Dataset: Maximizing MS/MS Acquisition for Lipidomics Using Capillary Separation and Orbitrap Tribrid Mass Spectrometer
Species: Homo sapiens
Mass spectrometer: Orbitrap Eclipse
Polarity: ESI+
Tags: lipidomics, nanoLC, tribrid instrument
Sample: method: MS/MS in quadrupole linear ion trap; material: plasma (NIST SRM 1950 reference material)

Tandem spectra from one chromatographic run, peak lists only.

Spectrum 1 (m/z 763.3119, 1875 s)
BEGIN PEAKS
x=86.0431, RelativeIntensity=4;
x=125.0120, RelativeIntensity=2;
x=184.0771, RelativeIntensity=100;
x=185.0730, RelativeIntensity=33;
x=186.0641, RelativeIntensity=23;
x=187.1230, RelativeIntensity=2;
x=286.2920, RelativeIntensity=8;
x=639.6591, RelativeIntensity=1;
x=746.3410, RelativeIntensity=2
END PEAKS

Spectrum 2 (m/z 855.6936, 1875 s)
BEGIN PEAKS
x=86.0670, RelativeIntensity=6;
x=87.0610, RelativeIntensity=3;
x=125.1471, RelativeIntensity=3;
x=126.8771, RelativeIntensity=1;
x=146.8831, RelativeIntensity=3;
x=183.9951, RelativeIntensity=100;
x=185.1050, RelativeIntensity=27;
x=186.0620, RelativeIntensity=11;
x=187.0301, RelativeIntensity=1;
x=511.2540, RelativeIntensity=1;
x=538.3670, RelativeIntensity=1;
x=672.6551, RelativeIntensity=3;
x=796.5460, RelativeIntensity=3;
x=837.5861, RelativeIntensity=2
END PEAKS

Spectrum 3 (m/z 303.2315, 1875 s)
BEGIN PEAKS
x=81.0370, RelativeIntensity=34;
x=93.0330, RelativeIntensity=36;
x=95.1001, RelativeIntensity=48;
x=97.0561, RelativeIntensity=32;
x=99.0051, RelativeIntensity=48;
x=100.0570, RelativeIntensity=39;
x=107.0751, RelativeIntensity=43;
x=109.0470, RelativeIntensity=58;
x=121.1170, RelativeIntensity=64;
x=135.0771, RelativeIntensity=47;
x=149.0840, RelativeIntensity=57;
x=219.2021, RelativeIntensity=35;
x=257.1911, RelativeIntensity=69;
x=285.1830, RelativeIntensity=100
END PEAKS

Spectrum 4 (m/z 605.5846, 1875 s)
BEGIN PEAKS
x=81.0581, RelativeIntensity=3;
x=95.1070, RelativeIntensity=4;
x=236.2500, RelativeIntensity=6;
x=252.3000, RelativeIntensity=10;
x=264.2800, RelativeIntensity=100;
x=265.2321, RelativeIntensity=79;
x=282.3070, RelativeIntensity=17;
x=283.3120, RelativeIntensity=15;
x=299.2550, RelativeIntensity=41;
x=341.4081, RelativeIntensity=3;
x=346.3210, RelativeIntensity=39;
x=570.6180, RelativeIntensity=30;
x=587.6680, RelativeIntensity=9;
x=605.5820, RelativeIntensity=32
END PEAKS

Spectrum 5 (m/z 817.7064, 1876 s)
BEGIN PEAKS
x=86.1080, RelativeIntensity=5;
x=87.0801, RelativeIntensity=1;
x=125.0150, RelativeIntensity=2;
x=184.0851, RelativeIntensity=100;
x=185.0350, RelativeIntensity=27;
x=186.0901, RelativeIntensity=15;
x=187.0600, RelativeIntensity=2;
x=264.3040, RelativeIntensity=3;
x=635.5701, RelativeIntensity=3;
x=638.6300, RelativeIntensity=1;
x=759.5970, RelativeIntensity=4
END PEAKS

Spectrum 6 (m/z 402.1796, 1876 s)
BEGIN PEAKS
x=99.0230, RelativeIntensity=100;
x=100.0950, RelativeIntensity=32;
x=149.0190, RelativeIntensity=24;
x=171.1510, RelativeIntensity=26;
x=221.0640, RelativeIntensity=36;
x=222.1501, RelativeIntensity=28;
x=224.9380, RelativeIntensity=63;
x=225.9030, RelativeIntensity=62;
x=228.0120, RelativeIntensity=17;
x=239.2040, RelativeIntensity=45;
x=240.0060, RelativeIntensity=61;
x=295.1241, RelativeIntensity=19;
x=296.0551, RelativeIntensity=52;
x=299.9090, RelativeIntensity=25
END PEAKS

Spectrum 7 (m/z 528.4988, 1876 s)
BEGIN PEAKS
x=70.9871, RelativeIntensity=2;
x=86.9390, RelativeIntensity=2;
x=102.0721, RelativeIntensity=100;
x=104.1170, RelativeIntensity=18;
x=111.1090, RelativeIntensity=2;
x=164.8601, RelativeIntensity=2;
x=184.1230, RelativeIntensity=24;
x=402.7030, RelativeIntensity=2;
x=450.4620, RelativeIntensity=2;
x=469.2540, RelativeIntensity=3;
x=472.4310, RelativeIntensity=2;
x=475.3210, RelativeIntensity=2;
x=510.4240, RelativeIntensity=8;
x=510.7321, RelativeIntensity=3
END PEAKS

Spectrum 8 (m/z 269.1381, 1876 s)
BEGIN PEAKS
x=54.9280, RelativeIntensity=31;
x=56.9620, RelativeIntensity=54;
x=71.0710, RelativeIntensity=33;
x=81.1011, RelativeIntensity=13;
x=83.0430, RelativeIntensity=19;
x=88.1080, RelativeIntensity=24;
x=95.1090, RelativeIntensity=14;
x=99.0670, RelativeIntensity=100;
x=100.0670, RelativeIntensity=69;
x=109.1211, RelativeIntensity=14;
x=158.0430, RelativeIntensity=61;
x=200.1100, RelativeIntensity=14;
x=209.9610, RelativeIntensity=12;
x=228.2030, RelativeIntensity=18
END PEAKS

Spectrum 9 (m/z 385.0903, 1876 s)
BEGIN PEAKS
x=73.0310, RelativeIntensity=15;
x=91.0850, RelativeIntensity=14;
x=99.0611, RelativeIntensity=17;
x=148.9771, RelativeIntensity=14;
x=159.8680, RelativeIntensity=6;
x=166.9301, RelativeIntensity=15;
x=202.0320, RelativeIntensity=5;
x=221.1171, RelativeIntensity=36;
x=225.0520, RelativeIntensity=100;
x=227.0690, RelativeIntensity=20;
x=239.0170, RelativeIntensity=46;
x=295.1170, RelativeIntensity=12;
x=299.0551, RelativeIntensity=25;
x=356.7191, RelativeIntensity=93
END PEAKS

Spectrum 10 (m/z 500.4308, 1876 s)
BEGIN PEAKS
x=70.9241, RelativeIntensity=2;
x=74.0120, RelativeIntensity=100;
x=102.0530, RelativeIntensity=3;
x=117.0330, RelativeIntensity=3;
x=139.1551, RelativeIntensity=2;
x=184.9870, RelativeIntensity=4;
x=192.9871, RelativeIntensity=1;
x=203.0970, RelativeIntensity=14;
x=443.1990, RelativeIntensity=2;
x=444.1890, RelativeIntensity=11;
x=482.2680, RelativeIntensity=3;
x=482.5730, RelativeIntensity=2;
x=483.2301, RelativeIntensity=2;
x=485.0911, RelativeIntensity=4
END PEAKS

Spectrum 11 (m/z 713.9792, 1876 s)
BEGIN PEAKS
x=354.8651, RelativeIntensity=41;
x=382.7711, RelativeIntensity=70;
x=397.6800, RelativeIntensity=22;
x=424.8521, RelativeIntensity=99;
x=439.8420, RelativeIntensity=47;
x=466.9290, RelativeIntensity=74;
x=481.9380, RelativeIntensity=39;
x=508.9401, RelativeIntensity=100;
x=512.9330, RelativeIntensity=52;
x=513.9490, RelativeIntensity=16;
x=540.8401, RelativeIntensity=15;
x=562.8311, RelativeIntensity=22;
x=576.9291, RelativeIntensity=38;
x=604.0031, RelativeIntensity=46
END PEAKS

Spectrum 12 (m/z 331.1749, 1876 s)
BEGIN PEAKS
x=54.9660, RelativeIntensity=9;
x=56.9331, RelativeIntensity=20;
x=70.9420, RelativeIntensity=10;
x=81.0260, RelativeIntensity=10;
x=85.0140, RelativeIntensity=9;
x=91.0200, RelativeIntensity=12;
x=95.0560, RelativeIntensity=13;
x=98.9490, RelativeIntensity=100;
x=108.1170, RelativeIntensity=11;
x=108.9920, RelativeIntensity=11;
x=117.0421, RelativeIntensity=11;
x=121.0810, RelativeIntensity=7;
x=228.8590, RelativeIntensity=16;
x=270.8050, RelativeIntensity=10
END PEAKS

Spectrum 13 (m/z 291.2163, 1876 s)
BEGIN PEAKS
x=56.9400, RelativeIntensity=85;
x=69.0321, RelativeIntensity=35;
x=71.0521, RelativeIntensity=22;
x=81.0820, RelativeIntensity=31;
x=85.0770, RelativeIntensity=27;
x=95.0110, RelativeIntensity=36;
x=105.0940, RelativeIntensity=32;
x=109.1190, RelativeIntensity=40;
x=120.9901, RelativeIntensity=100;
x=123.1180, RelativeIntensity=51;
x=179.0921, RelativeIntensity=33;
x=196.9800, RelativeIntensity=39;
x=231.1540, RelativeIntensity=23;
x=273.1700, RelativeIntensity=40
END PEAKS

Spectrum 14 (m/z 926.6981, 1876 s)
BEGIN PEAKS
x=80.9991, RelativeIntensity=5;
x=82.9410, RelativeIntensity=3;
x=86.1180, RelativeIntensity=16;
x=95.0700, RelativeIntensity=5;
x=97.0591, RelativeIntensity=5;
x=109.1140, RelativeIntensity=6;
x=123.0890, RelativeIntensity=2;
x=137.0630, RelativeIntensity=2;
x=146.9721, RelativeIntensity=27;
x=183.9140, RelativeIntensity=3;
x=721.6630, RelativeIntensity=17;
x=743.7280, RelativeIntensity=65;
x=867.7341, RelativeIntensity=100;
x=868.4791, RelativeIntensity=4
END PEAKS

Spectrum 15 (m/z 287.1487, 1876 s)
BEGIN PEAKS
x=56.9710, RelativeIntensity=27;
x=62.9340, RelativeIntensity=25;
x=69.0971, RelativeIntensity=67;
x=80.9930, RelativeIntensity=36;
x=83.0160, RelativeIntensity=23;
x=99.0090, RelativeIntensity=100;
x=109.0210, RelativeIntensity=21;
x=111.0500, RelativeIntensity=60;
x=124.9430, RelativeIntensity=27;
x=161.0460, RelativeIntensity=27;
x=173.0421, RelativeIntensity=26;
x=229.0831, RelativeIntensity=28;
x=245.0850, RelativeIntensity=22;
x=269.1100, RelativeIntensity=29
END PEAKS

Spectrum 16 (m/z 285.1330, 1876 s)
BEGIN PEAKS
x=56.9761, RelativeIntensity=66;
x=68.9670, RelativeIntensity=30;
x=70.9781, RelativeIntensity=25;
x=85.0510, RelativeIntensity=24;
x=87.9830, RelativeIntensity=44;
x=95.1250, RelativeIntensity=42;
x=99.0250, RelativeIntensity=49;
x=125.0360, RelativeIntensity=23;
x=141.9021, RelativeIntensity=100;
x=143.0671, RelativeIntensity=48;
x=144.0670, RelativeIntensity=79;
x=159.8910, RelativeIntensity=28;
x=160.9480, RelativeIntensity=26;
x=268.8841, RelativeIntensity=42
END PEAKS

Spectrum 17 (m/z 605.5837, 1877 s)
BEGIN PEAKS
x=81.0040, RelativeIntensity=4;
x=95.1160, RelativeIntensity=5;
x=253.2611, RelativeIntensity=6;
x=254.1880, RelativeIntensity=4;
x=264.2880, RelativeIntensity=59;
x=265.2650, RelativeIntensity=100;
x=266.3120, RelativeIntensity=43;
x=283.3400, RelativeIntensity=17;
x=299.2241, RelativeIntensity=22;
x=300.2291, RelativeIntensity=26;
x=346.3670, RelativeIntensity=21;
x=347.3391, RelativeIntensity=24;
x=571.5920, RelativeIntensity=43;
x=588.6830, RelativeIntensity=10
END PEAKS

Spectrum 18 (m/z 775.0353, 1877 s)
BEGIN PEAKS
x=85.9420, RelativeIntensity=4;
x=184.0031, RelativeIntensity=55;
x=314.2910, RelativeIntensity=48;
x=315.2581, RelativeIntensity=100;
x=383.6770, RelativeIntensity=7;
x=467.8230, RelativeIntensity=9;
x=509.9060, RelativeIntensity=15;
x=513.6671, RelativeIntensity=5;
x=541.9490, RelativeIntensity=11;
x=577.7440, RelativeIntensity=5;
x=578.0710, RelativeIntensity=5;
x=592.5530, RelativeIntensity=4;
x=604.9570, RelativeIntensity=6;
x=715.1640, RelativeIntensity=4
END PEAKS

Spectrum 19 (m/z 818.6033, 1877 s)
BEGIN PEAKS
x=86.0660, RelativeIntensity=5;
x=87.1020, RelativeIntensity=1;
x=104.0780, RelativeIntensity=1;
x=125.0110, RelativeIntensity=2;
x=184.1480, RelativeIntensity=100;
x=185.0891, RelativeIntensity=27;
x=186.0461, RelativeIntensity=18;
x=187.0011, RelativeIntensity=2;
x=264.2860, RelativeIntensity=1;
x=635.5710, RelativeIntensity=3;
x=759.5720, RelativeIntensity=3
END PEAKS

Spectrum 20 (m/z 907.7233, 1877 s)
BEGIN PEAKS
x=86.1121, RelativeIntensity=8;
x=104.1140, RelativeIntensity=2;
x=124.9741, RelativeIntensity=3;
x=134.8971, RelativeIntensity=1;
x=184.0381, RelativeIntensity=100;
x=185.0480, RelativeIntensity=37;
x=186.0921, RelativeIntensity=18;
x=187.0600, RelativeIntensity=2;
x=631.4131, RelativeIntensity=2;
x=688.6371, RelativeIntensity=2;
x=822.6550, RelativeIntensity=1
END PEAKS

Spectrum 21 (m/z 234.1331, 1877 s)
BEGIN PEAKS
x=42.9821, RelativeIntensity=9;
x=54.9371, RelativeIntensity=21;
x=57.0180, RelativeIntensity=11;
x=83.0030, RelativeIntensity=15;
x=89.0271, RelativeIntensity=14;
x=100.9201, RelativeIntensity=9;
x=111.1040, RelativeIntensity=70;
x=128.9800, RelativeIntensity=14;
x=147.0900, RelativeIntensity=22;
x=155.0540, RelativeIntensity=88;
x=173.0760, RelativeIntensity=92;
x=192.0201, RelativeIntensity=9;
x=199.1081, RelativeIntensity=13;
x=217.0821, RelativeIntensity=100
END PEAKS

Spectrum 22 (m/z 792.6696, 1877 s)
BEGIN PEAKS
x=86.0650, RelativeIntensity=5;
x=184.0730, RelativeIntensity=100;
x=185.0571, RelativeIntensity=4;
x=252.2090, RelativeIntensity=3;
x=262.3130, RelativeIntensity=3;
x=264.2740, RelativeIntensity=29;
x=265.1320, RelativeIntensity=2;
x=315.2831, RelativeIntensity=4;
x=493.4401, RelativeIntensity=7;
x=603.5071, RelativeIntensity=2;
x=612.7181, RelativeIntensity=4;
x=614.6590, RelativeIntensity=2;
x=651.6281, RelativeIntensity=3;
x=733.6190, RelativeIntensity=6
END PEAKS

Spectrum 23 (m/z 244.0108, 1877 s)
BEGIN PEAKS
x=54.9720, RelativeIntensity=100;
x=73.0340, RelativeIntensity=32;
x=111.1460, RelativeIntensity=4;
x=112.0400, RelativeIntensity=5;
x=114.0231, RelativeIntensity=4;
x=130.0851, RelativeIntensity=5;
x=132.0281, RelativeIntensity=4;
x=141.0540, RelativeIntensity=4;
x=155.1751, RelativeIntensity=3;
x=159.8750, RelativeIntensity=18;
x=179.9661, RelativeIntensity=3;
x=188.0230, RelativeIntensity=6;
x=216.0560, RelativeIntensity=10;
x=226.0580, RelativeIntensity=7
END PEAKS

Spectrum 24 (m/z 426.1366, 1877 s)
BEGIN PEAKS
x=68.9780, RelativeIntensity=20;
x=71.0880, RelativeIntensity=22;
x=84.9500, RelativeIntensity=23;
x=101.0470, RelativeIntensity=38;
x=203.1561, RelativeIntensity=25;
x=204.2261, RelativeIntensity=16;
x=228.8221, RelativeIntensity=53;
x=229.1310, RelativeIntensity=72;
x=271.0630, RelativeIntensity=100;
x=348.6740, RelativeIntensity=16;
x=349.0790, RelativeIntensity=24;
x=356.0570, RelativeIntensity=26;
x=370.3361, RelativeIntensity=18;
x=383.7220, RelativeIntensity=68
END PEAKS

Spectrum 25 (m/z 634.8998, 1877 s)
BEGIN PEAKS
x=339.3790, RelativeIntensity=36;
x=340.1870, RelativeIntensity=35;
x=357.8591, RelativeIntensity=39;
x=400.7890, RelativeIntensity=55;
x=444.0080, RelativeIntensity=54;
x=471.8540, RelativeIntensity=89;
x=485.7700, RelativeIntensity=50;
x=487.4261, RelativeIntensity=31;
x=513.8540, RelativeIntensity=100;
x=540.0911, RelativeIntensity=33;
x=556.0280, RelativeIntensity=42;
x=582.3380, RelativeIntensity=41;
x=602.6080, RelativeIntensity=61;
x=621.8360, RelativeIntensity=37
END PEAKS

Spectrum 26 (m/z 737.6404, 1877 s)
BEGIN PEAKS
x=73.9921, RelativeIntensity=5;
x=86.1010, RelativeIntensity=6;
x=184.0450, RelativeIntensity=100;
x=185.1430, RelativeIntensity=11;
x=185.9461, RelativeIntensity=7;
x=266.1431, RelativeIntensity=3;
x=427.2691, RelativeIntensity=5;
x=495.3621, RelativeIntensity=3;
x=496.2370, RelativeIntensity=9;
x=551.3940, RelativeIntensity=4;
x=552.2480, RelativeIntensity=5;
x=608.4771, RelativeIntensity=15;
x=613.5361, RelativeIntensity=5;
x=664.5461, RelativeIntensity=9
END PEAKS

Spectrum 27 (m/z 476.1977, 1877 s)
BEGIN PEAKS
x=88.0790, RelativeIntensity=24;
x=123.1141, RelativeIntensity=15;
x=142.1090, RelativeIntensity=100;
x=222.0510, RelativeIntensity=17;
x=223.0891, RelativeIntensity=14;
x=226.0240, RelativeIntensity=19;
x=227.1171, RelativeIntensity=25;
x=240.0501, RelativeIntensity=17;
x=296.9180, RelativeIntensity=16;
x=298.1880, RelativeIntensity=18;
x=300.0550, RelativeIntensity=16;
x=301.0691, RelativeIntensity=22;
x=372.0730, RelativeIntensity=43;
x=461.3851, RelativeIntensity=16
END PEAKS

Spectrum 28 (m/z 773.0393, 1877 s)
BEGIN PEAKS
x=149.0100, RelativeIntensity=5;
x=184.0681, RelativeIntensity=100;
x=184.9500, RelativeIntensity=6;
x=221.0961, RelativeIntensity=9;
x=238.9680, RelativeIntensity=12;
x=295.0670, RelativeIntensity=8;
x=298.9431, RelativeIntensity=7;
x=300.0730, RelativeIntensity=5;
x=507.7570, RelativeIntensity=9;
x=508.0750, RelativeIntensity=8;
x=511.8160, RelativeIntensity=7;
x=613.5830, RelativeIntensity=10;
x=631.6830, RelativeIntensity=9;
x=649.5750, RelativeIntensity=13
END PEAKS

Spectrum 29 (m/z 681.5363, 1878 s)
BEGIN PEAKS
x=239.1320, RelativeIntensity=6;
x=440.3130, RelativeIntensity=5;
x=495.3760, RelativeIntensity=15;
x=496.3230, RelativeIntensity=49;
x=513.3871, RelativeIntensity=10;
x=551.0400, RelativeIntensity=5;
x=551.3580, RelativeIntensity=16;
x=552.4080, RelativeIntensity=82;
x=569.4451, RelativeIntensity=100;
x=607.3810, RelativeIntensity=5;
x=608.3950, RelativeIntensity=86;
x=625.4310, RelativeIntensity=94;
x=663.6440, RelativeIntensity=7;
x=664.4680, RelativeIntensity=52
END PEAKS

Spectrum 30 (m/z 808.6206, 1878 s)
BEGIN PEAKS
x=86.0451, RelativeIntensity=8;
x=125.0081, RelativeIntensity=2;
x=146.9691, RelativeIntensity=7;
x=184.1720, RelativeIntensity=100;
x=185.0300, RelativeIntensity=15;
x=604.6180, RelativeIntensity=4;
x=625.6090, RelativeIntensity=2;
x=626.6180, RelativeIntensity=40;
x=750.6030, RelativeIntensity=27
END PEAKS

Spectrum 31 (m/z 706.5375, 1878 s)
BEGIN PEAKS
x=124.9600, RelativeIntensity=4;
x=152.9020, RelativeIntensity=2;
x=163.1051, RelativeIntensity=2;
x=179.0251, RelativeIntensity=2;
x=183.9460, RelativeIntensity=100;
x=185.0280, RelativeIntensity=17;
x=186.1281, RelativeIntensity=2;
x=311.1020, RelativeIntensity=2;
x=318.8060, RelativeIntensity=2;
x=382.8781, RelativeIntensity=2;
x=595.3441, RelativeIntensity=4;
x=605.4290, RelativeIntensity=2;
x=651.5500, RelativeIntensity=2;
x=689.6381, RelativeIntensity=2
END PEAKS

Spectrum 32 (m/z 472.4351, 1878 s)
BEGIN PEAKS
x=56.9090, RelativeIntensity=40;
x=71.0901, RelativeIntensity=33;
x=96.8880, RelativeIntensity=34;
x=102.0700, RelativeIntensity=100;
x=126.9980, RelativeIntensity=64;
x=135.0410, RelativeIntensity=32;
x=151.1340, RelativeIntensity=51;
x=214.0941, RelativeIntensity=48;
x=356.3420, RelativeIntensity=44;
x=357.0390, RelativeIntensity=33;
x=394.2670, RelativeIntensity=32;
x=419.0570, RelativeIntensity=40;
x=419.3840, RelativeIntensity=45;
x=437.2751, RelativeIntensity=35
END PEAKS

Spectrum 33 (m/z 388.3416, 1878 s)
BEGIN PEAKS
x=55.0260, RelativeIntensity=4;
x=57.0390, RelativeIntensity=10;
x=70.9770, RelativeIntensity=14;
x=72.9480, RelativeIntensity=7;
x=91.0360, RelativeIntensity=4;
x=101.0390, RelativeIntensity=26;
x=111.0691, RelativeIntensity=54;
x=129.0420, RelativeIntensity=100;
x=147.0720, RelativeIntensity=50;
x=227.1111, RelativeIntensity=12;
x=228.0970, RelativeIntensity=7;
x=241.1840, RelativeIntensity=6;
x=284.9440, RelativeIntensity=8;
x=355.0110, RelativeIntensity=16
END PEAKS

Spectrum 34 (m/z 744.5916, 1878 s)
BEGIN PEAKS
x=86.1021, RelativeIntensity=3;
x=125.0251, RelativeIntensity=2;
x=146.9420, RelativeIntensity=2;
x=184.0260, RelativeIntensity=100;
x=185.0141, RelativeIntensity=14;
x=186.0441, RelativeIntensity=2;
x=264.2971, RelativeIntensity=2;
x=339.3680, RelativeIntensity=2;
x=340.3160, RelativeIntensity=1;
x=513.8320, RelativeIntensity=1;
x=586.5160, RelativeIntensity=3;
x=599.6980, RelativeIntensity=1;
x=604.6000, RelativeIntensity=11;
x=621.5640, RelativeIntensity=8
END PEAKS

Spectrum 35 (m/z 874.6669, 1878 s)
BEGIN PEAKS
x=86.0800, RelativeIntensity=20;
x=124.9611, RelativeIntensity=2;
x=146.9590, RelativeIntensity=23;
x=184.1060, RelativeIntensity=100;
x=314.2550, RelativeIntensity=12;
x=577.5101, RelativeIntensity=2;
x=601.4720, RelativeIntensity=4;
x=669.4771, RelativeIntensity=9;
x=669.8361, RelativeIntensity=12;
x=691.2711, RelativeIntensity=5;
x=691.6200, RelativeIntensity=42;
x=806.7630, RelativeIntensity=8;
x=815.6481, RelativeIntensity=93;
x=816.2440, RelativeIntensity=6
END PEAKS

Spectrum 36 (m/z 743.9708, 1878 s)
BEGIN PEAKS
x=184.0770, RelativeIntensity=71;
x=384.7591, RelativeIntensity=16;
x=412.7390, RelativeIntensity=48;
x=429.0180, RelativeIntensity=11;
x=454.6940, RelativeIntensity=30;
x=455.1880, RelativeIntensity=13;
x=469.4930, RelativeIntensity=16;
x=469.9510, RelativeIntensity=23;
x=496.9010, RelativeIntensity=54;
x=511.7850, RelativeIntensity=78;
x=525.7881, RelativeIntensity=13;
x=538.9681, RelativeIntensity=100;
x=578.9371, RelativeIntensity=10;
x=620.8980, RelativeIntensity=80
END PEAKS

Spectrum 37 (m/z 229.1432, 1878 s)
BEGIN PEAKS
x=54.9271, RelativeIntensity=17;
x=56.9070, RelativeIntensity=7;
x=69.0171, RelativeIntensity=30;
x=82.9410, RelativeIntensity=9;
x=95.0511, RelativeIntensity=6;
x=100.0861, RelativeIntensity=100;
x=105.0090, RelativeIntensity=6;
x=108.1440, RelativeIntensity=11;
x=114.1311, RelativeIntensity=17;
x=115.0290, RelativeIntensity=13;
x=145.0940, RelativeIntensity=4;
x=151.0901, RelativeIntensity=12;
x=159.0271, RelativeIntensity=5;
x=211.0220, RelativeIntensity=4
END PEAKS

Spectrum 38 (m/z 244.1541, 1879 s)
BEGIN PEAKS
x=54.9761, RelativeIntensity=100;
x=56.9651, RelativeIntensity=7;
x=57.9140, RelativeIntensity=5;
x=71.0670, RelativeIntensity=6;
x=72.9690, RelativeIntensity=30;
x=111.9990, RelativeIntensity=12;
x=129.8910, RelativeIntensity=6;
x=132.0240, RelativeIntensity=5;
x=157.8351, RelativeIntensity=5;
x=160.0290, RelativeIntensity=27;
x=170.0171, RelativeIntensity=6;
x=188.1680, RelativeIntensity=8;
x=216.0740, RelativeIntensity=23;
x=226.0410, RelativeIntensity=7
END PEAKS

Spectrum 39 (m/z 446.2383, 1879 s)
BEGIN PEAKS
x=73.0700, RelativeIntensity=23;
x=91.0640, RelativeIntensity=23;
x=99.0670, RelativeIntensity=100;
x=149.0090, RelativeIntensity=18;
x=166.9830, RelativeIntensity=11;
x=168.0900, RelativeIntensity=8;
x=185.0650, RelativeIntensity=7;
x=186.1060, RelativeIntensity=8;
x=203.0890, RelativeIntensity=30;
x=204.1830, RelativeIntensity=35;
x=205.1640, RelativeIntensity=20;
x=342.1100, RelativeIntensity=17;
x=358.8620, RelativeIntensity=37;
x=359.9400, RelativeIntensity=92
END PEAKS

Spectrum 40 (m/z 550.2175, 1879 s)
BEGIN PEAKS
x=222.0611, RelativeIntensity=10;
x=223.1580, RelativeIntensity=7;
x=227.0230, RelativeIntensity=8;
x=238.9660, RelativeIntensity=7;
x=240.0480, RelativeIntensity=13;
x=300.9890, RelativeIntensity=6;
x=356.7080, RelativeIntensity=33;
x=372.2290, RelativeIntensity=7;
x=384.7450, RelativeIntensity=100;
x=426.8581, RelativeIntensity=54;
x=441.1790, RelativeIntensity=7;
x=468.8180, RelativeIntensity=36;
x=497.3990, RelativeIntensity=16;
x=510.9471, RelativeIntensity=14
END PEAKS

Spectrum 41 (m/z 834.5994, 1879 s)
BEGIN PEAKS
x=86.0670, RelativeIntensity=6;
x=124.9700, RelativeIntensity=2;
x=146.9841, RelativeIntensity=2;
x=184.1010, RelativeIntensity=100;
x=185.0880, RelativeIntensity=1;
x=629.6750, RelativeIntensity=2;
x=650.5430, RelativeIntensity=1;
x=651.6011, RelativeIntensity=13;
x=775.6060, RelativeIntensity=7
END PEAKS

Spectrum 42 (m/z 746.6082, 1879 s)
BEGIN PEAKS
x=86.0900, RelativeIntensity=3;
x=125.0340, RelativeIntensity=1;
x=146.8480, RelativeIntensity=1;
x=184.0600, RelativeIntensity=100;
x=185.0270, RelativeIntensity=17;
x=185.9151, RelativeIntensity=2;
x=286.2300, RelativeIntensity=1;
x=287.3350, RelativeIntensity=6;
x=601.5281, RelativeIntensity=1;
x=606.6470, RelativeIntensity=3;
x=623.6470, RelativeIntensity=6
END PEAKS

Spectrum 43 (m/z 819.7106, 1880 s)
BEGIN PEAKS
x=86.0250, RelativeIntensity=4;
x=87.0370, RelativeIntensity=2;
x=104.0780, RelativeIntensity=1;
x=124.9380, RelativeIntensity=1;
x=146.9850, RelativeIntensity=2;
x=184.0910, RelativeIntensity=100;
x=185.0141, RelativeIntensity=31;
x=185.9980, RelativeIntensity=15;
x=187.0150, RelativeIntensity=5;
x=636.4911, RelativeIntensity=4;
x=760.6450, RelativeIntensity=8
END PEAKS

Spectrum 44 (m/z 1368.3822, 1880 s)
BEGIN PEAKS
x=225.1270, RelativeIntensity=15;
x=285.0090, RelativeIntensity=48;
x=286.0060, RelativeIntensity=13;
x=299.0471, RelativeIntensity=53;
x=300.0211, RelativeIntensity=24;
x=354.9940, RelativeIntensity=85;
x=356.0840, RelativeIntensity=38;
x=359.0460, RelativeIntensity=100;
x=359.8750, RelativeIntensity=15;
x=415.1110, RelativeIntensity=20;
x=429.1080, RelativeIntensity=14;
x=430.0341, RelativeIntensity=21;
x=592.7681, RelativeIntensity=12;
x=616.8800, RelativeIntensity=15
END PEAKS

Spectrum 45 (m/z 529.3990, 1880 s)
BEGIN PEAKS
x=87.0221, RelativeIntensity=2;
x=97.0960, RelativeIntensity=2;
x=102.1010, RelativeIntensity=7;
x=103.0490, RelativeIntensity=2;
x=104.0620, RelativeIntensity=77;
x=105.1140, RelativeIntensity=19;
x=184.0941, RelativeIntensity=100;
x=185.0660, RelativeIntensity=25;
x=361.1611, RelativeIntensity=2;
x=369.3290, RelativeIntensity=14;
x=488.8170, RelativeIntensity=2;
x=512.3331, RelativeIntensity=31;
x=512.7170, RelativeIntensity=3;
x=513.3170, RelativeIntensity=3
END PEAKS

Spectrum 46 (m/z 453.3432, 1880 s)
BEGIN PEAKS
x=68.9440, RelativeIntensity=9;
x=70.9441, RelativeIntensity=9;
x=81.0470, RelativeIntensity=11;
x=95.1100, RelativeIntensity=24;
x=100.0670, RelativeIntensity=10;
x=187.0000, RelativeIntensity=10;
x=208.9600, RelativeIntensity=13;
x=210.1090, RelativeIntensity=41;
x=227.0410, RelativeIntensity=9;
x=336.2010, RelativeIntensity=25;
x=343.2080, RelativeIntensity=15;
x=397.0280, RelativeIntensity=9;
x=407.2090, RelativeIntensity=11;
x=435.3670, RelativeIntensity=100
END PEAKS

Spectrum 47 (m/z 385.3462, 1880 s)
BEGIN PEAKS
x=73.0490, RelativeIntensity=17;
x=91.0220, RelativeIntensity=13;
x=99.0790, RelativeIntensity=19;
x=148.9860, RelativeIntensity=24;
x=161.1480, RelativeIntensity=8;
x=167.0590, RelativeIntensity=14;
x=221.1120, RelativeIntensity=43;
x=225.0450, RelativeIntensity=100;
x=226.8631, RelativeIntensity=15;
x=239.0811, RelativeIntensity=43;
x=281.0720, RelativeIntensity=7;
x=294.9880, RelativeIntensity=10;
x=299.1130, RelativeIntensity=23;
x=357.7790, RelativeIntensity=10
END PEAKS

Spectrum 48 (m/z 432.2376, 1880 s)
BEGIN PEAKS
x=56.9690, RelativeIntensity=48;
x=69.1010, RelativeIntensity=15;
x=71.0380, RelativeIntensity=68;
x=83.0730, RelativeIntensity=16;
x=85.1210, RelativeIntensity=72;
x=99.0110, RelativeIntensity=71;
x=119.1350, RelativeIntensity=100;
x=120.1340, RelativeIntensity=62;
x=123.1040, RelativeIntensity=17;
x=135.0400, RelativeIntensity=42;
x=136.0860, RelativeIntensity=18;
x=148.9591, RelativeIntensity=66;
x=166.9741, RelativeIntensity=14;
x=209.0331, RelativeIntensity=15
END PEAKS

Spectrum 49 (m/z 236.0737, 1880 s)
BEGIN PEAKS
x=55.9810, RelativeIntensity=8;
x=57.0070, RelativeIntensity=29;
x=58.0191, RelativeIntensity=7;
x=77.0260, RelativeIntensity=5;
x=95.0461, RelativeIntensity=33;
x=102.1260, RelativeIntensity=5;
x=104.1140, RelativeIntensity=10;
x=105.0910, RelativeIntensity=6;
x=133.0990, RelativeIntensity=7;
x=140.9751, RelativeIntensity=43;
x=171.0340, RelativeIntensity=5;
x=179.0190, RelativeIntensity=7;
x=180.1100, RelativeIntensity=25;
x=218.9970, RelativeIntensity=100
END PEAKS

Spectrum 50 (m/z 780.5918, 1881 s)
BEGIN PEAKS
x=71.0270, RelativeIntensity=1;
x=81.0350, RelativeIntensity=1;
x=83.0740, RelativeIntensity=1;
x=95.1250, RelativeIntensity=1;
x=124.9810, RelativeIntensity=2;
x=146.9131, RelativeIntensity=34;
x=184.0421, RelativeIntensity=100;
x=361.1651, RelativeIntensity=1;
x=465.2230, RelativeIntensity=4;
x=524.4371, RelativeIntensity=1;
x=575.5510, RelativeIntensity=24;
x=597.5240, RelativeIntensity=88;
x=656.5780, RelativeIntensity=2;
x=721.5551, RelativeIntensity=40
END PEAKS

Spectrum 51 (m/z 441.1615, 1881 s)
BEGIN PEAKS
x=56.9870, RelativeIntensity=9;
x=71.0100, RelativeIntensity=6;
x=80.9980, RelativeIntensity=6;
x=98.9850, RelativeIntensity=100;
x=109.0400, RelativeIntensity=6;
x=158.9310, RelativeIntensity=19;
x=181.1280, RelativeIntensity=8;
x=352.1520, RelativeIntensity=48;
x=356.4181, RelativeIntensity=6;
x=356.7750, RelativeIntensity=11;
x=370.7590, RelativeIntensity=10;
x=381.3221, RelativeIntensity=25;
x=385.0811, RelativeIntensity=15;
x=398.7630, RelativeIntensity=8
END PEAKS

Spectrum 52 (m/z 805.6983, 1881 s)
BEGIN PEAKS
x=86.1040, RelativeIntensity=17;
x=146.9420, RelativeIntensity=20;
x=184.0300, RelativeIntensity=63;
x=185.0140, RelativeIntensity=17;
x=185.9551, RelativeIntensity=15;
x=187.0820, RelativeIntensity=5;
x=490.0860, RelativeIntensity=5;
x=552.2980, RelativeIntensity=4;
x=600.5040, RelativeIntensity=10;
x=608.4131, RelativeIntensity=4;
x=621.5811, RelativeIntensity=14;
x=622.5450, RelativeIntensity=100;
x=745.3760, RelativeIntensity=4;
x=746.5530, RelativeIntensity=37
END PEAKS

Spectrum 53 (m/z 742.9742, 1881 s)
BEGIN PEAKS
x=86.1150, RelativeIntensity=5;
x=184.0580, RelativeIntensity=100;
x=213.0810, RelativeIntensity=4;
x=411.6820, RelativeIntensity=5;
x=426.8280, RelativeIntensity=4;
x=441.1540, RelativeIntensity=6;
x=453.4820, RelativeIntensity=7;
x=468.4790, RelativeIntensity=4;
x=469.0821, RelativeIntensity=8;
x=495.8250, RelativeIntensity=7;
x=510.7680, RelativeIntensity=9;
x=537.8701, RelativeIntensity=15;
x=579.5680, RelativeIntensity=19;
x=619.9150, RelativeIntensity=11
END PEAKS

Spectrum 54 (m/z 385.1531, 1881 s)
BEGIN PEAKS
x=72.9971, RelativeIntensity=43;
x=99.0520, RelativeIntensity=27;
x=148.9610, RelativeIntensity=60;
x=166.9821, RelativeIntensity=22;
x=223.0980, RelativeIntensity=49;
x=225.0300, RelativeIntensity=60;
x=227.0760, RelativeIntensity=100;
x=239.1100, RelativeIntensity=25;
x=241.1320, RelativeIntensity=48;
x=297.0770, RelativeIntensity=37;
x=299.1290, RelativeIntensity=29;
x=301.1300, RelativeIntensity=28;
x=358.7840, RelativeIntensity=61;
x=369.3880, RelativeIntensity=32
END PEAKS

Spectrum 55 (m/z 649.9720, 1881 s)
BEGIN PEAKS
x=184.2251, RelativeIntensity=15;
x=262.2060, RelativeIntensity=25;
x=264.0700, RelativeIntensity=21;
x=265.3280, RelativeIntensity=17;
x=381.7460, RelativeIntensity=24;
x=399.9030, RelativeIntensity=15;
x=423.7261, RelativeIntensity=29;
x=465.9040, RelativeIntensity=20;
x=498.9170, RelativeIntensity=15;
x=507.8960, RelativeIntensity=30;
x=522.9141, RelativeIntensity=50;
x=549.8840, RelativeIntensity=100;
x=582.0330, RelativeIntensity=20;
x=631.7330, RelativeIntensity=47
END PEAKS

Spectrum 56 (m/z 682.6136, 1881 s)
BEGIN PEAKS
x=108.9641, RelativeIntensity=14;
x=135.1271, RelativeIntensity=11;
x=161.0640, RelativeIntensity=15;
x=264.1870, RelativeIntensity=18;
x=367.3270, RelativeIntensity=32;
x=385.3240, RelativeIntensity=100;
x=553.3160, RelativeIntensity=18;
x=569.3580, RelativeIntensity=12;
x=570.5280, RelativeIntensity=44;
x=609.2440, RelativeIntensity=14;
x=609.6110, RelativeIntensity=17;
x=626.5290, RelativeIntensity=47;
x=664.7111, RelativeIntensity=17;
x=665.3491, RelativeIntensity=14
END PEAKS

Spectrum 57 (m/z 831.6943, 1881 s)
BEGIN PEAKS
x=86.0610, RelativeIntensity=8;
x=103.9821, RelativeIntensity=2;
x=146.9201, RelativeIntensity=6;
x=184.0880, RelativeIntensity=100;
x=185.0571, RelativeIntensity=12;
x=186.0400, RelativeIntensity=2;
x=370.3401, RelativeIntensity=4;
x=371.3881, RelativeIntensity=14;
x=571.6301, RelativeIntensity=2;
x=626.5891, RelativeIntensity=3;
x=647.3820, RelativeIntensity=2;
x=647.7631, RelativeIntensity=3;
x=648.5950, RelativeIntensity=44;
x=772.4910, RelativeIntensity=12
END PEAKS

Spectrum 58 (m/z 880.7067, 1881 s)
BEGIN PEAKS
x=87.0780, RelativeIntensity=1;
x=104.1290, RelativeIntensity=2;
x=125.0771, RelativeIntensity=3;
x=146.9221, RelativeIntensity=1;
x=184.0580, RelativeIntensity=100;
x=185.0660, RelativeIntensity=25;
x=186.0090, RelativeIntensity=11;
x=216.9260, RelativeIntensity=2;
x=306.0100, RelativeIntensity=6;
x=506.6501, RelativeIntensity=1;
x=603.6111, RelativeIntensity=7;
x=773.7900, RelativeIntensity=3;
x=803.5301, RelativeIntensity=3;
x=880.6960, RelativeIntensity=10
END PEAKS

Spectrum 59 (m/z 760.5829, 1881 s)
BEGIN PEAKS
x=86.0341, RelativeIntensity=4;
x=87.0480, RelativeIntensity=1;
x=125.0200, RelativeIntensity=2;
x=184.0500, RelativeIntensity=100;
x=185.0901, RelativeIntensity=25;
x=186.0681, RelativeIntensity=11
END PEAKS

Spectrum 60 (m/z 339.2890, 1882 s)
BEGIN PEAKS
x=55.0240, RelativeIntensity=43;
x=57.0041, RelativeIntensity=85;
x=66.9990, RelativeIntensity=32;
x=68.9550, RelativeIntensity=76;
x=71.0840, RelativeIntensity=42;
x=81.0460, RelativeIntensity=57;
x=95.0871, RelativeIntensity=71;
x=97.1100, RelativeIntensity=100;
x=109.0640, RelativeIntensity=49;
x=111.0641, RelativeIntensity=43;
x=121.0771, RelativeIntensity=42;
x=135.0880, RelativeIntensity=49;
x=149.1030, RelativeIntensity=31;
x=322.3150, RelativeIntensity=23
END PEAKS
